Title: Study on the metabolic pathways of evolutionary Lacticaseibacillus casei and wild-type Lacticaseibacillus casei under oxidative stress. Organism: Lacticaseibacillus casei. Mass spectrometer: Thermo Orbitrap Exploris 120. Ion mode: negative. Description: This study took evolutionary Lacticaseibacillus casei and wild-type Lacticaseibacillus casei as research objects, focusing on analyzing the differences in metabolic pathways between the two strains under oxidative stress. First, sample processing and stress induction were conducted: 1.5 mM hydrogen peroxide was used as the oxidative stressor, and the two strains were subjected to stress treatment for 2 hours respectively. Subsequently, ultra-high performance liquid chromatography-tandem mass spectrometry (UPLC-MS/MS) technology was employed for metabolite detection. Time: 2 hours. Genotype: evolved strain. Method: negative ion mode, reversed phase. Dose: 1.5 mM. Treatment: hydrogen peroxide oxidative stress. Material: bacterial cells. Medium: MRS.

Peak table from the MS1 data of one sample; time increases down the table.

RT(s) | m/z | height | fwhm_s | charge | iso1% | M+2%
115 | 117.019 | 1.0e6 | 2 | - | - | -
115 | 197.808 | 1.0e6 | 17 | - | - | -
115 | 302.136 | 8.1e5 | 3 | 1 | 16 | -
115 | 452.179 | 7.0e5 | 13 | 1 | 22 | -
116 | 190.929 | 2.2e6 | 44 | - | - | -
116 | 198.936 | 1.4e6 | 46 | - | - | -
116 | 566.259 | 9.1e5 | 10 | - | - | -
116 | 276.099 | 1.9e6 | 5 | 1 | 13 | -
116 | 937.451 | 6.0e5 | 8 | 1 | 44 | 16
116 | 102.949 | 4.2e5 | 10 | - | - | -
117 | 117.019 | 9.4e5 | 2 | - | - | -
117 | 357.214 | 7.5e5 | 3 | 1 | 21 | -
117 | 332.183 | 6.7e5 | 3 | 1 | 15 | -
117 | 358.092 | 4.7e5 | 5 | 1 | 17 | -
117 | 249.088 | 5.2e5 | 4 | - | - | -
117 | 312.076 | 4.5e5 | 5 | 1 | 17 | 30
118 | 286.177 | 1.4e6 | 3 | 1 | 15 | -
118 | 112.986 | 6.8e5 | 3 | - | - | -
118 | 244.130 | 2.6e6 | 4 | 1 | 11 | -
118 | 277.119 | 2.1e6 | 3 | 1 | 16 | -
119 | 332.146 | 1.5e6 | 5 | 1 | 16 | -
119 | 319.171 | 4.6e5 | 4 | - | - | -
120 | 426.049 | 4.7e5 | 4 | - | - | -
120 | 318.167 | 3.2e6 | 4 | - | - | -
120 | 330.167 | 2.7e6 | 3 | 1 | 12 | -
120 | 388.173 | 3.5e6 | 3 | 1 | 14 | -
120 | 428.215 | 4.6e5 | 3 | - | - | -
120 | 488.200 | 4.1e5 | 4 | - | - | -
120 | 360.178 | 2.2e6 | 4 | 1 | 14 | -
120 | 373.173 | 8.2e5 | 9 | 1 | 18 | -
120 | 627.275 | 5.6e5 | 14 | 1 | 34 | -
120 | 372.189 | 5.1e5 | 3 | - | - | -
120 | 338.136 | 4.9e5 | 2 | - | - | -
121 | 324.133 | 8.6e5 | 2 | 1 | 12 | -
121 | 545.123 | 6.5e5 | 5 | 1 | 30 | -
121 | 311.005 | 5.9e5 | 7 | - | - | -
121 | 308.125 | 4.7e5 | 2 | - | - | -
121 | 600.264 | 4.5e5 | 3 | 1 | 35 | -
121 | 362.101 | 3.4e6 | 5 | 1 | 18 | 34
121 | 509.237 | 2.1e6 | 7 | 1 | 25 | 6
121 | 188.057 | 1.7e6 | 5 | 1 | 7 | -
121 | 129.019 | 1.1e6 | 4 | - | - | -
121 | 277.060 | 1.1e6 | 4 | - | - | -
121 | 554.258 | 1.1e6 | 5 | 1 | 25 | -
121 | 616.259 | 1.1e6 | 3 | 1 | 26 | -
121 | 389.120 | 7.9e5 | 5 | 1 | 19 | -
121 | 653.256 | 5.6e5 | 3 | 1 | 37 | -
121 | 314.172 | 4.3e5 | 4 | - | - | -
121 | 437.083 | 9.8e5 | 4 | 1 | 29 | -
121 | 115.040 | 8.9e5 | 67 | - | - | -
121 | 180.067 | 8.5e5 | 3 | - | - | -
121 | 301.152 | 8.0e5 | 3 | - | - | -
121 | 416.021 | 7.9e5 | 6 | 1 | 18 | 32
121 | 111.009 | 7.7e5 | 6 | - | - | -
121 | 403.184 | 6.6e5 | 3 | - | - | -
121 | 336.157 | 6.1e5 | 3 | 1 | 19 | -
121 | 214.072 | 5.9e5 | 4 | - | - | -
121 | 559.237 | 4.9e5 | 3 | 1 | 17 | -
121 | 279.057 | 4.4e5 | 3 | - | - | -
122 | 217.119 | 3.4e6 | 2 | 1 | 10 | -
122 | 471.221 | 1.8e6 | 4 | 1 | 21 | -
122 | 129.056 | 1.5e6 | 170 | - | - | -
122 | 119.035 | 1.1e6 | 14 | - | - | -
122 | 712.221 | 1.0e6 | 3 | 1 | 45 | 13
122 | 287.089 | 8.3e5 | 4 | 1 | 16 | -
122 | 71.014 | 8.0e5 | 18 | - | - | -
122 | 232.059 | 6.1e5 | 4 | - | - | -
122 | 241.083 | 6.0e5 | 4 | - | - | -
122 | 112.999 | 5.6e5 | 17 | - | - | -
122 | 512.248 | 4.2e5 | 5 | - | - | -
122 | 346.162 | 2.9e6 | 3 | 1 | 16 | -
122 | 302.136 | 1.8e6 | 3 | 1 | 14 | -
122 | 344.135 | 1.7e6 | 3 | 1 | 18 | -
122 | 117.019 | 1.3e6 | 9 | - | - | -
122 | 352.164 | 7.8e5 | 3 | 1 | 24 | 35
122 | 406.183 | 6.2e5 | 4 | - | - | -
122 | 343.198 | 5.3e5 | 3 | - | - | -
122 | 377.193 | 4.6e5 | 4 | - | - | -
122 | 315.167 | 4.6e5 | 7 | - | - | -
122 | 278.104 | 4.1e5 | 5 | - | - | -
122 | 274.141 | 3.3e6 | 3 | 1 | 12 | -
122 | 419.047 | 1.4e6 | 5 | 1 | 24 | -
122 | 91.004 | 1.3e6 | 14 | - | - | -
122 | 593.147 | 1.2e6 | 4 | 1 | 38 | -
122 | 318.010 | 1.1e6 | 6 | 1 | 16 | -
122 | 213.125 | 1.0e6 | 4 | 1 | 12 | -
122 | 341.146 | 9.5e5 | 4 | 1 | 16 | -
122 | 548.149 | 8.2e5 | 3 | 1 | 40 | 19
122 | 474.073 | 7.5e5 | 5 | 1 | 26 | -
122 | 497.200 | 6.8e5 | 5 | - | - | -
122 | 261.065 | 4.4e5 | 3 | - | - | -
122 | 655.767 | 4.3e5 | 16 | - | - | -
122 | 96.960 | 2.9e6 | 8 | - | - | -
122 | 188.093 | 7.1e5 | 4 | - | - | -
122 | 310.118 | 6.1e5 | 3 | - | - | -
122 | 342.167 | 5.5e5 | 4 | 1 | 15 | -
122 | 427.080 | 4.9e5 | 4 | 1 | 22 | -
122 | 399.152 | 4.2e5 | 4 | - | - | -
123 | 302.172 | 3.2e6 | 3 | 1 | 13 | -
123 | 694.279 | 9.3e5 | 5 | 1 | 33 | -
123 | 428.068 | 6.2e5 | 5 | - | - | -
123 | 299.973 | 1.9e6 | 6 | 1 | 13 | 30
123 | 298.106 | 4.8e5 | 3 | - | - | -
124 | 289.945 | 1.7e6 | 6 | 1 | 13 | 55
124 | 129.019 | 1.1e6 | 17 | - | - | -
124 | 421.044 | 5.4e5 | 5 | - | - | -
124 | 316.152 | 3.1e6 | 6 | 1 | 14 | -
124 | 359.157 | 1.1e6 | 5 | - | - | -
124 | 88.004 | 7.5e5 | 35 | - | - | -
124 | 100.004 | 5.5e5 | 28 | - | - | -
125 | 626.243 | 1.1e6 | 8 | 1 | 28 | -
125 | 374.157 | 6.1e5 | 5 | - | - | -
125 | 187.109 | 5.5e5 | 6 | - | - | -
125 | 488.178 | 4.4e5 | 5 | 1 | 29 | -
126 | 91.004 | 1.3e6 | 2 | - | - | -
127 | 117.019 | 1.0e6 | 2 | - | - | -
127 | 121.030 | 5.0e5 | 27 | - | - | -
128 | 270.110 | 4.5e5 | 5 | 1 | 13 | -
128 | 91.004 | 1.3e6 | 4 | - | - | -
128 | 235.073 | 1.1e6 | 4 | 1 | 12 | -
128 | 309.109 | 4.4e5 | 4 | 1 | 18 | -
128 | 295.094 | 4.1e5 | 4 | - | - | -
129 | 146.939 | 1.3e6 | 6 | - | - | -
129 | 117.019 | 1.0e6 | 1 | - | - | -
129 | 96.960 | 2.6e6 | 3 | - | - | -
129 | 219.078 | 2.4e6 | 5 | - | - | -
130 | 288.157 | 2.0e6 | 4 | 1 | 13 | -
130 | 117.019 | 9.9e5 | 3 | - | - | -
130 | 301.152 | 8.1e5 | 4 | 1 | 18 | -
131 | 258.146 | 7.4e5 | 4 | - | - | -
131 | 212.057 | 2.3e6 | 4 | 1 | 9 | -
131 | 146.939 | 1.6e6 | 35 | - | - | -
131 | 235.926 | 1.1e6 | 54 | - | - | -
131 | 112.986 | 7.5e5 | 6 | - | - | -
131 | 248.033 | 7.6e5 | 4 | 1 | 13 | -
131 | 387.189 | 4.7e5 | 4 | - | - | -
133 | 96.970 | 1.6e6 | 3 | - | - | -
133 | 96.960 | 2.4e6 | 3 | - | - | -
133 | 244.130 | 2.3e6 | 4 | 1 | 11 | -
133 | 91.004 | 1.2e6 | 4 | - | - | -
133 | 117.019 | 9.5e5 | 3 | - | - | -
133 | 467.190 | 1.1e6 | 8 | - | - | -
134 | 201.125 | 6.6e5 | 3 | 1 | 8 | -
134 | 296.125 | 6.5e5 | 9 | 1 | 16 | -
134 | 207.931 | 4.2e5 | 47 | - | - | -
134 | 332.146 | 2.4e6 | 4 | 1 | 14 | 2
134 | 102.949 | 4.4e5 | 20 | - | - | -
135 | 213.088 | 9.2e5 | 4 | 1 | 13 | -
135 | 119.035 | 7.2e5 | 2 | - | - | -
135 | 187.861 | 4.7e5 | 34 | - | - | -
135 | 96.960 | 2.3e6 | 3 | - | - | -
136 | 72.993 | 8.5e5 | 4 | - | - | -
136 | 346.162 | 1.9e6 | 5 | 1 | 16 | -
136 | 96.970 | 1.6e6 | 1 | - | - | -
136 | 198.936 | 1.5e6 | 40 | - | - | -
136 | 284.162 | 6.1e5 | 5 | 1 | 15 | -
136 | 467.225 | 5.9e5 | 7 | 1 | 27 | -
137 | 388.172 | 9.7e5 | 4 | 1 | 16 | -
137 | 683.264 | 4.6e5 | 7 | 1 | 39 | -
138 | 71.014 | 6.1e5 | 2 | - | - | -
138 | 371.194 | 5.5e5 | 5 | 1 | 21 | -
138 | 277.083 | 2.4e6 | 5 | 1 | 15 | -
138 | 119.035 | 7.3e5 | 4 | - | - | -
138 | 100.004 | 5.6e5 | 15 | - | - | -
139 | 190.929 | 2.1e6 | 40 | 1 | 3 | -
140 | 96.960 | 2.1e6 | 4 | - | - | -
140 | 222.077 | 1.4e6 | 6 | - | - | -
140 | 428.215 | 1.1e6 | 6 | - | - | -
140 | 326.136 | 9.2e5 | 6 | 1 | 17 | -
140 | 302.136 | 8.0e5 | 4 | 1 | 13 | -
140 | 119.035 | 6.2e5 | 2 | - | - | -
141 | 430.195 | 9.5e5 | 5 | 1 | 24 | -
141 | 351.144 | 4.7e5 | 4 | 1 | 20 | -
141 | 525.232 | 6.2e5 | 6 | 1 | 21 | -
141 | 286.177 | 6.9e5 | 4 | 1 | 13 | -
142 | 360.178 | 5.0e5 | 4 | - | - | -
142 | 129.019 | 8.6e5 | 8 | - | - | -
142 | 330.167 | 1.5e6 | 3 | 1 | 13 | -
142 | 354.131 | 8.4e5 | 7 | 1 | 19 | -
143 | 91.004 | 1.5e6 | 6 | - | - | -
143 | 332.183 | 1.3e6 | 4 | 1 | 15 | -
143 | 274.141 | 4.7e5 | 4 | - | - | -
143 | 131.035 | 1.2e6 | 6 | - | - | -
143 | 231.135 | 6.8e5 | 3 | 1 | 12 | -
144 | 217.119 | 1.6e6 | 3 | 1 | 10 | -
144 | 391.086 | 5.3e5 | 10 | 1 | 20 | -
144 | 443.226 | 1.2e6 | 4 | 1 | 21 | -
144 | 287.034 | 5.0e5 | 3 | 1 | 12 | -
144 | 101.024 | 2.2e6 | 28 | - | - | -
144 | 293.114 | 3.2e6 | 4 | 1 | 17 | -
144 | 156.067 | 1.2e6 | 5 | 1 | 7 | -
144 | 119.035 | 7.4e5 | 3 | - | - | -
145 | 96.960 | 2.0e6 | 3 | - | - | -
145 | 314.136 | 1.3e6 | 5 | - | - | -
145 | 201.088 | 4.3e5 | 5 | - | - | -
146 | 390.082 | 3.4e6 | 10 | - | - | -
146 | 429.210 | 9.7e5 | 5 | 1 | 19 | -
146 | 72.993 | 8.8e5 | 9 | - | - | -
146 | 349.162 | 6.8e5 | 5 | 1 | 18 | -
146 | 100.004 | 5.4e5 | 2 | - | - | -
146 | 272.162 | 8.4e5 | 4 | 1 | 13 | -
146 | 121.030 | 5.1e5 | 9 | - | - | -
146 | 403.184 | 4.4e5 | 7 | 1 | 24 | -
147 | 318.167 | 1.7e6 | 4 | 1 | 15 | -
147 | 119.035 | 7.2e5 | 6 | - | - | -
147 | 309.109 | 1.7e6 | 4 | 1 | 16 | -
147 | 343.171 | 8.9e5 | 5 | 1 | 14 | -
148 | 301.152 | 7.9e5 | 4 | 1 | 17 | -
149 | 316.152 | 2.1e6 | 4 | 1 | 14 | -
149 | 117.019 | 1.0e6 | 3 | - | - | -
149 | 91.004 | 1.3e6 | 2 | - | - | -
149 | 164.836 | 9.9e5 | 36 | - | - | -
149 | 244.130 | 8.8e5 | 5 | 1 | 12 | -
149 | 359.157 | 5.0e5 | 4 | 1 | 18 | -
149 | 122.025 | 4.8e5 | 20 | - | - | -
149 | 102.949 | 4.6e5 | 21 | - | - | -
150 | 316.188 | 5.0e5 | 4 | 1 | 16 | -
150 | 162.839 | 3.2e6 | 36 | - | - | -
150 | 160.842 | 3.1e6 | 36 | - | - | -
150 | 117.019 | 9.8e5 | 8 | - | - | -
150 | 325.013 | 5.1e5 | 5 | 1 | 15 | -
150 | 121.030 | 4.8e5 | 3 | - | - | -
150 | 385.930 | 4.3e5 | 5 | 1 | 19 | 85
150 | 96.960 | 2.0e6 | 10 | - | - | -
150 | 291.099 | 1.7e6 | 5 | 1 | 17 | -
150 | 91.004 | 1.4e6 | 5 | - | - | -
150 | 88.004 | 6.9e5 | 11 | - | - | -
151 | 197.808 | 1.9e6 | 13 | - | - | -
151 | 91.004 | 1.3e6 | 1 | - | - | -
152 | 112.986 | 7.8e5 | 12 | - | - | -
152 | 227.104 | 4.3e5 | 4 | 1 | 13 | -
152 | 245.114 | 2.4e6 | 4 | 1 | 11 | -
152 | 398.205 | 1.6e6 | 8 | 1 | 19 | -
152 | 100.004 | 5.8e5 | 18 | - | - | -
152 | 259.130 | 1.4e6 | 3 | 1 | 12 | -
153 | 355.162 | 8.3e5 | 5 | 1 | 19 | -
153 | 119.035 | 7.3e5 | 4 | - | - | -
154 | 611.280 | 9.8e5 | 10 | 1 | 29 | 10
154 | 302.172 | 4.8e5 | 4 | 1 | 14 | -
155 | 331.162 | 4.4e5 | 5 | - | - | -
155 | 351.141 | 6.7e5 | 5 | - | - | -
155 | 474.184 | 4.1e5 | 8 | 1 | 22 | -
155 | 72.993 | 8.0e5 | 1 | - | - | -
155 | 121.030 | 4.8e5 | 4 | - | - | -
156 | 113.024 | 1.0e6 | 98 | - | - | -
156 | 195.811 | 1.5e6 | 14 | 1 | 3 | -
156 | 91.004 | 1.2e6 | 5 | - | - | -
156 | 199.805 | 9.0e5 | 14 | - | - | -
157 | 112.986 | 7.3e5 | 2 | - | - | -
157 | 598.285 | 4.1e5 | 4 | - | - | -
157 | 642.293 | 5.3e5 | 8 | 1 | 33 | -
158 | 410.168 | 1.4e6 | 7 | 1 | 19 | -
158 | 360.178 | 1.1e6 | 4 | 1 | 21 | -
158 | 344.183 | 6.2e5 | 6 | 1 | 17 | -
158 | 117.019 | 9.2e5 | 3 | 1 | 6 | -
158 | 431.179 | 6.1e5 | 5 | 1 | 21 | -
158 | 288.157 | 3.3e6 | 4 | 1 | 13 | 2
158 | 96.960 | 1.8e6 | 7 | - | - | -
160 | 554.259 | 4.6e5 | 5 | 1 | 29 | -
160 | 88.004 | 7.2e5 | 86 | - | - | -
161 | 274.141 | 9.8e5 | 3 | 1 | 13 | -
161 | 302.136 | 1.3e6 | 3 | 1 | 13 | -
162 | 72.993 | 8.6e5 | 12 | - | - | -
162 | 526.264 | 6.5e5 | 5 | - | - | -
162 | 430.194 | 7.3e5 | 3 | - | - | -
162 | 382.162 | 4.2e5 | 3 | 1 | 20 | -
163 | 117.019 | 9.9e5 | 4 | 1 | 6 | -
163 | 270.146 | 5.7e5 | 3 | 1 | 14 | -
163 | 353.147 | 2.8e6 | 4 | 1 | 17 | -
163 | 834.424 | 1.3e6 | 4 | 1 | 40 | 13
163 | 316.152 | 1.1e6 | 3 | 1 | 14 | -
163 | 673.317 | 1.1e6 | 3 | 1 | 32 | 8
163 | 461.073 | 4.4e5 | 4 | 2 | 30 | -
164 | 201.125 | 1.2e6 | 3 | 1 | 11 | -
164 | 96.960 | 1.4e6 | 10 | - | - | -
164 | 279.135 | 8.2e5 | 3 | 1 | 16 | -
164 | 443.179 | 4.9e5 | 3 | 1 | 19 | -
165 | 315.168 | 8.1e5 | 8 | 1 | 14 | -
165 | 341.147 | 7.1e5 | 4 | 1 | 15 | -
165 | 371.241 | 5.3e5 | 3 | - | - | -
165 | 707.275 | 4.4e5 | 5 | 2 | 70 | -
165 | 130.087 | 4.1e5 | 3 | - | - | -
165 | 212.057 | 6.9e5 | 3 | 1 | 16 | -
165 | 632.765 | 6.8e5 | 3 | 2 | 61 | -
165 | 819.413 | 6.7e5 | 4 | 1 | 42 | 17
165 | 878.350 | 2.9e6 | 4 | 2 | 90 | -
165 | 525.232 | 5.1e5 | 5 | - | - | -
165 | 287.034 | 4.9e5 | 3 | - | - | -
166 | 258.146 | 2.2e6 | 3 | 1 | 12 | -
166 | 308.126 | 1.4e6 | 3 | 1 | 17 | -
166 | 360.178 | 7.2e5 | 3 | 1 | 16 | -
166 | 101.025 | 1.8e6 | 6 | - | - | -
166 | 286.178 | 5.3e5 | 3 | - | - | -
166 | 231.135 | 1.8e6 | 3 | 1 | 10 | -
166 | 349.162 | 1.4e6 | 4 | 1 | 15 | -
166 | 379.173 | 7.0e5 | 4 | - | - | -
167 | 695.300 | 1.6e6 | 4 | 1 | 34 | -
167 | 373.173 | 7.4e5 | 4 | 1 | 20 | -
167 | 466.194 | 6.6e5 | 4 | 1 | 24 | -
167 | 272.162 | 6.2e5 | 3 | - | - | -
167 | 372.189 | 4.4e5 | 6 | - | - | -
167 | 469.242 | 7.5e5 | 3 | 1 | 19 | -
167 | 435.237 | 5.8e5 | 2 | 1 | 31 | -
167 | 302.172 | 5.6e5 | 3 | - | - | -
167 | 235.109 | 4.3e5 | 3 | - | - | -
167 | 749.360 | 2.0e6 | 3 | 1 | 39 | 10
167 | 669.285 | 6.7e5 | 5 | - | - | -
168 | 414.200 | 9.7e5 | 5 | 1 | 16 | -
168 | 346.162 | 5.7e5 | 6 | - | - | -
168 | 741.391 | 4.5e5 | 3 | 1 | 45 | -
168 | 304.152 | 4.7e5 | 3 | - | - | -
168 | 503.237 | 4.3e5 | 5 | - | - | -
168 | 667.270 | 7.0e5 | 3 | 1 | 30 | -
168 | 217.120 | 5.8e5 | 3 | - | - | -
168 | 291.099 | 4.7e5 | 3 | - | - | -
169 | 345.178 | 2.5e6 | 2 | 1 | 13 | -
169 | 221.093 | 2.4e6 | 2 | 1 | 14 | -
169 | 777.403 | 1.6e6 | 2 | 1 | 42 | 14
169 | 430.195 | 1.0e6 | 2 | 1 | 21 | -
169 | 886.346 | 7.0e5 | 2 | 2 | 86 | -
169 | 349.152 | 6.3e5 | 2 | 1 | 25 | -
169 | 279.135 | 1.3e6 | 2 | 1 | 19 | -
169 | 632.273 | 8.4e5 | 3 | - | - | -
169 | 393.155 | 7.6e5 | 6 | 1 | 18 | 34
169 | 855.350 | 4.5e5 | 3 | 1 | 57 | -
169 | 519.232 | 5.1e5 | 7 | - | - | -
169 | 869.344 | 4.5e5 | 2 | 2 | 68 | -
169 | 877.410 | 4.3e5 | 2 | 1 | 36 | -
170 | 435.189 | 1.3e6 | 2 | 1 | 24 | -
170 | 642.323 | 1.1e6 | 2 | 1 | 33 | -
170 | 602.280 | 1.0e6 | 2 | 1 | 24 | -
170 | 297.086 | 6.6e5 | 3 | - | - | -
170 | 765.308 | 5.9e5 | 2 | 1 | 33 | -
170 | 812.306 | 5.1e5 | 3 | 1 | 32 | -
170 | 618.264 | 2.9e6 | 2 | 1 | 27 | 8
170 | 244.131 | 2.5e6 | 2 | 1 | 11 | -
170 | 973.332 | 1.6e6 | 2 | 1 | 41 | 15
170 | 486.163 | 9.8e5 | 2 | 2 | 45 | -
170 | 777.306 | 5.6e5 | 2 | 2 | 86 | -
170 | 461.189 | 7.3e5 | 3 | 1 | 23 | -
170 | 964.452 | 6.7e5 | 3 | 1 | 44 | -
170 | 699.344 | 3.5e6 | 2 | 1 | 34 | 9
170 | 580.274 | 9.7e5 | 3 | - | - | -
170 | 697.316 | 8.9e5 | 2 | 1 | 38 | -
170 | 542.259 | 5.2e5 | 2 | 1 | 24 | -
170 | 646.762 | 4.8e5 | 3 | 2 | 97 | -
170 | 378.179 | 4.1e5 | 2 | - | - | -
171 | 398.205 | 1.6e6 | 3 | 1 | 23 | -
171 | 342.131 | 9.9e5 | 3 | 1 | 20 | -
171 | 978.429 | 8.0e5 | 2 | 1 | 48 | 21
171 | 188.057 | 5.0e5 | 4 | - | - | -
171 | 561.159 | 4.8e5 | 2 | - | - | -
171 | 667.306 | 2.7e6 | 3 | 1 | 34 | 7
171 | 550.192 | 2.4e6 | 2 | 2 | 52 | -
171 | 797.825 | 2.2e6 | 2 | 2 | 82 | -
171 | 359.158 | 7.3e5 | 3 | 1 | 14 | -
171 | 502.216 | 6.9e5 | 2 | 1 | 15 | -
171 | 651.359 | 6.6e5 | 2 | 1 | 31 | -
171 | 385.210 | 6.1e5 | 2 | - | - | -
171 | 679.306 | 4.8e5 | 8 | 1 | 35 | -
171 | 403.184 | 4.4e5 | 7 | - | - | -
171 | 499.253 | 3.5e6 | 2 | 1 | 26 | 4
171 | 245.115 | 3.3e6 | 2 | 1 | 10 | -
171 | 784.350 | 1.3e6 | 2 | 1 | 36 | 13
171 | 937.403 | 8.6e5 | 4 | - | - | -
172 | 880.382 | 1.9e6 | 2 | 1 | 50 | -
172 | 640.295 | 1.4e6 | 2 | 1 | 30 | -
172 | 795.366 | 2.4e6 | 3 | 1 | 40 | 11
172 | 511.217 | 2.0e6 | 2 | 1 | 24 | -
172 | 227.104 | 1.4e6 | 3 | 1 | 12 | -
172 | 771.807 | 1.4e6 | 3 | 1 | 20 | -
172 | 696.770 | 1.3e6 | 3 | 2 | 72 | -
172 | 834.388 | 1.1e6 | 2 | - | - | -
172 | 355.199 | 1.0e6 | 2 | 1 | 19 | -
172 | 331.179 | 6.2e5 | 2 | 1 | 31 | -
172 | 777.366 | 6.1e5 | 2 | - | - | -
172 | 801.366 | 4.6e5 | 2 | 1 | 58 | -
172 | 358.198 | 2.8e6 | 2 | 1 | 15 | -
172 | 544.227 | 4.2e5 | 3 | - | - | -
172 | 440.227 | 1.1e6 | 2 | 1 | 18 | 18
172 | 625.260 | 8.9e5 | 2 | 1 | 27 | -
172 | 639.312 | 6.4e5 | 2 | - | - | -
172 | 559.238 | 6.2e5 | 3 | 1 | 32 | -
172 | 734.799 | 5.0e5 | 2 | 2 | 71 | -
173 | 315.168 | 1.2e6 | 3 | 1 | 15 | -
173 | 640.194 | 3.5e6 | 2 | 2 | 57 | -
173 | 201.088 | 1.4e6 | 2 | 1 | 10 | -
173 | 435.200 | 1.1e6 | 2 | 1 | 21 | -
173 | 586.131 | 4.5e5 | 2 | - | - | -
173 | 159.078 | 4.4e5 | 2 | - | - | -
173 | 456.210 | 3.5e6 | 2 | 1 | 19 | -
173 | 610.285 | 3.3e6 | 6 | 1 | 30 | -
173 | 259.130 | 2.8e6 | 2 | 1 | 14 | -
173 | 430.195 | 1.4e6 | 2 | 1 | 17 | -
173 | 532.227 | 1.1e6 | 2 | 1 | 18 | -
173 | 484.242 | 7.9e5 | 2 | - | - | -
173 | 286.177 | 5.5e5 | 2 | - | - | -
173 | 767.335 | 5.4e5 | 3 | - | - | -
173 | 688.299 | 5.3e5 | 2 | 2 | 92 | -
173 | 538.264 | 5.1e5 | 2 | 1 | 27 | -
